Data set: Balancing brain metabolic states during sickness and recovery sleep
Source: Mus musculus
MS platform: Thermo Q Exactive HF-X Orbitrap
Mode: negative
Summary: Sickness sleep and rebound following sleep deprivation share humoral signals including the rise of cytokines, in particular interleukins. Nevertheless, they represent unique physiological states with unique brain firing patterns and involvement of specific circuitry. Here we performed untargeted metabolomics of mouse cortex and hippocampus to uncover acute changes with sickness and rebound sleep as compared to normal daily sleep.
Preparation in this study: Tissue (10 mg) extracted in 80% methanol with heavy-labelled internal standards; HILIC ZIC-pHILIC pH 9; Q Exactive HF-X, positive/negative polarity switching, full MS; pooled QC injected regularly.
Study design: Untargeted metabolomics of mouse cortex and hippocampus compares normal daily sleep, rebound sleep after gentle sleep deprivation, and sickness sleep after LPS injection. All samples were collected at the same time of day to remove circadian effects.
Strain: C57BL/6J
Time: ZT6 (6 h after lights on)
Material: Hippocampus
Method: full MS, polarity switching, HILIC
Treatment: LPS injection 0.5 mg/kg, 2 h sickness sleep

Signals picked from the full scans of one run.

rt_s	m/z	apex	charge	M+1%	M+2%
280	96.969	1.6e6	-	-	-
280	112.985	8.7e5	-	-	-
281	134.049	1.1e6	-	-	-
281	253.129	5.1e5	-	-	-
283	129.092	2.5e6	-	-	-
283	123.022	4.9e5	-	-	-
284	174.041	2.0e6	-	-	-
285	136.069	4.6e6	-	-	-
286	317.018	6.2e5	-	-	-
286	110.025	5.6e5	-	-	-
286	315.003	5.2e5	-	-	-
286	106.981	4.3e5	-	-	-
286	372.105	4.1e5	1	19	-
286	124.994	4.1e5	-	-	-
286	125.003	3.9e5	-	-	-
286	125.991	3.8e5	-	-	-
286	387.122	3.7e5	-	-	-
287	143.108	3.5e6	-	-	-
287	255.233	3.3e6	-	-	-
287	336.079	9.7e5	1	10	-
287	151.040	7.3e5	-	-	-
287	144.030	4.7e5	-	-	-
287	195.044	4.6e5	-	-	-
287	96.977	4.4e5	-	-	-
288	101.061	4.6e6	-	-	-
288	93.035	4.1e6	-	-	-
288	369.061	3.5e6	1	11	4
288	171.139	1.8e6	-	-	-
288	85.029	1.7e6	-	-	-
288	135.045	2.8e5	-	-	-
289	84.009	1.1e6	-	-	-
289	135.945	9.6e5	-	-	-
289	133.052	3.4e5	-	-	-
291	138.020	3.5e6	-	-	-
291	96.970	1.6e6	-	-	-
291	123.022	4.3e5	-	-	-
291	200.056	3.0e5	-	-	-
291	487.132	2.9e5	1	29	-
292	110.025	8.2e5	1	10	63
293	109.041	2.7e6	-	-	-
293	132.057	2.3e6	-	-	-
293	163.062	1.9e6	-	-	-
293	145.052	1.7e6	-	-	-
293	121.052	1.7e6	-	-	-
293	131.036	1.5e6	-	-	-
293	83.025	1.5e6	-	-	-
293	148.052	1.4e6	-	-	-
293	134.036	1.3e6	-	-	-
293	122.036	1.3e6	-	-	-
293	91.030	1.2e6	-	-	-
293	136.051	1.2e6	-	-	-
293	92.025	1.1e6	-	-	-
293	147.068	1.1e6	-	-	-
293	120.057	1.0e6	-	-	-
293	82.041	9.3e5	-	-	-
293	124.052	9.0e5	-	-	-
293	175.062	8.4e5	-	-	-
293	118.041	8.3e5	-	-	-
293	157.052	8.3e5	-	-	-
293	150.067	7.6e5	-	-	-
293	171.067	7.6e5	-	-	-
293	149.047	7.1e5	-	-	-
293	110.036	7.1e5	-	-	-
293	177.078	7.0e5	-	-	-
293	159.068	6.2e5	-	-	-
293	130.041	5.9e5	-	-	-
293	108.020	5.8e5	-	-	-
293	105.046	5.7e5	-	-	-
293	162.067	5.6e5	-	-	-
293	186.078	5.0e5	-	-	-
293	138.067	4.9e5	-	-	-
293	172.063	4.9e5	-	-	-
293	95.025	4.6e5	-	-	-
293	161.046	4.5e5	-	-	-
293	137.036	4.3e5	-	-	-
293	121.041	4.1e5	-	-	-
293	187.062	4.1e5	-	-	-
293	173.083	3.9e5	-	-	-
293	173.046	3.9e5	-	-	-
293	152.046	3.8e5	-	-	-
293	111.056	3.7e5	-	-	-
293	146.072	3.4e5	-	-	-
293	81.046	3.3e5	-	-	-
293	97.041	2.9e5	-	-	-
295	454.150	5.6e5	1	20	-
295	245.078	5.0e5	1	13	-
296	112.985	8.7e5	-	-	-
297	135.031	4.4e6	-	-	-
297	96.970	1.6e6	-	-	-
297	119.035	5.9e5	-	-	-
300	73.029	2.6e6	-	-	-
300	93.001	8.3e5	-	-	-
301	138.020	3.7e6	-	-	-
301	129.092	2.7e6	-	-	-
301	328.045	1.6e6	-	-	-
301	166.994	1.2e6	-	-	-
301	107.044	3.8e5	-	-	-
303	107.036	3.8e6	-	-	-
303	109.041	2.6e6	-	-	-
303	132.057	1.9e6	-	-	-
303	163.063	1.4e6	-	-	-
303	121.052	1.4e6	-	-	-
303	148.052	1.3e6	-	-	-
303	134.036	1.3e6	-	-	-
303	131.036	1.2e6	-	-	-
303	133.052	1.1e6	-	-	-
303	145.052	1.0e6	-	-	-
303	122.036	1.0e6	-	-	-
303	136.052	9.8e5	-	-	-
303	91.030	8.9e5	-	-	-
303	120.057	8.2e5	-	-	-
303	124.052	7.7e5	-	-	-
303	147.068	7.6e5	-	-	-
303	150.067	7.2e5	-	-	-
303	118.041	7.0e5	-	-	-
303	157.052	6.6e5	-	-	-
303	110.036	6.3e5	-	-	-
303	177.078	6.2e5	-	-	-
303	108.020	6.2e5	-	-	-
303	130.041	6.0e5	-	-	-
303	159.068	5.9e5	-	-	-
303	149.047	5.2e5	-	-	-
303	162.067	5.1e5	-	-	-
303	105.046	4.6e5	-	-	-
303	95.025	3.8e5	-	-	-
303	138.067	3.8e5	-	-	-
303	172.958	3.7e5	-	-	-
303	187.062	3.4e5	-	-	-
303	146.072	3.2e5	-	-	-
303	125.036	2.9e5	-	-	-
303	173.046	2.8e5	-	-	-
304	146.046	1.7e6	-	-	-
304	173.095	4.2e5	-	-	-
305	165.075	9.7e5	-	-	-
305	346.119	4.1e5	-	-	-
306	322.114	5.9e5	1	15	-
309	115.040	9.5e5	-	-	-
309	157.013	2.9e5	-	-	-
310	101.061	4.6e6	-	-	-
310	193.072	1.6e6	1	8	-
310	173.095	9.6e5	-	-	-
311	146.046	2.5e6	1	6	2
311	147.045	4.6e5	1	10	-
312	189.040	1.0e6	1	9	-
313	91.030	5.1e5	-	-	-
313	82.041	3.9e5	-	-	-
314	93.034	3.9e6	-	-	-
314	217.083	3.7e6	1	9	-
314	85.029	1.3e6	-	-	-
314	75.009	1.3e6	-	-	-
314	173.095	1.1e6	-	-	-
314	187.072	8.7e5	-	-	-
314	156.075	3.6e5	-	-	-
315	95.980	6.9e5	-	-	-
315	102.056	6.6e5	1	7	-
315	241.217	3.6e5	-	-	-
317	106.041	4.1e6	1	4	-
317	76.970	6.3e5	-	-	-
317	103.015	6.0e5	-	-	-
318	189.040	1.2e6	-	-	-
318	147.030	3.2e5	-	-	-
319	129.092	2.6e6	-	-	-
319	105.056	5.4e5	-	-	-
322	107.036	1.0e6	-	-	-
322	109.041	9.7e5	-	-	-
322	123.056	5.1e5	-	-	-
322	121.052	4.5e5	-	-	-
322	132.057	4.0e5	-	-	-
322	163.062	4.0e5	-	-	-
322	124.051	3.8e5	-	-	-
322	136.051	3.7e5	-	-	-
322	122.036	3.4e5	-	-	-
322	148.052	3.4e5	-	-	-
322	134.036	3.1e5	-	-	-
322	145.052	2.9e5	-	-	-
324	235.082	1.1e6	-	-	-
327	101.061	4.3e6	-	-	-
327	96.977	4.2e5	-	-	-
329	95.980	6.9e5	-	-	-
329	94.990	3.0e5	-	-	-
330	96.970	1.7e6	-	-	-
331	112.052	7.2e5	-	-	-
332	99.009	4.9e5	-	-	-
334	87.045	3.7e6	-	-	-
335	73.029	2.6e6	-	-	-
336	102.056	6.8e5	-	-	-
336	168.050	5.6e5	1	7	-
337	101.061	4.6e6	-	-	-
337	138.020	3.6e6	-	-	-
337	143.108	3.3e6	-	-	-
337	187.072	2.9e6	-	-	-
337	106.041	2.7e6	-	-	-
337	147.030	4.0e5	-	-	-
337	123.021	3.4e5	-	-	-
337	94.990	3.2e5	-	-	-
338	166.994	1.0e6	-	-	-
338	93.001	6.8e5	-	-	-
338	78.919	6.0e5	-	-	-
339	107.036	7.5e5	-	-	-
339	121.052	3.4e5	-	-	-
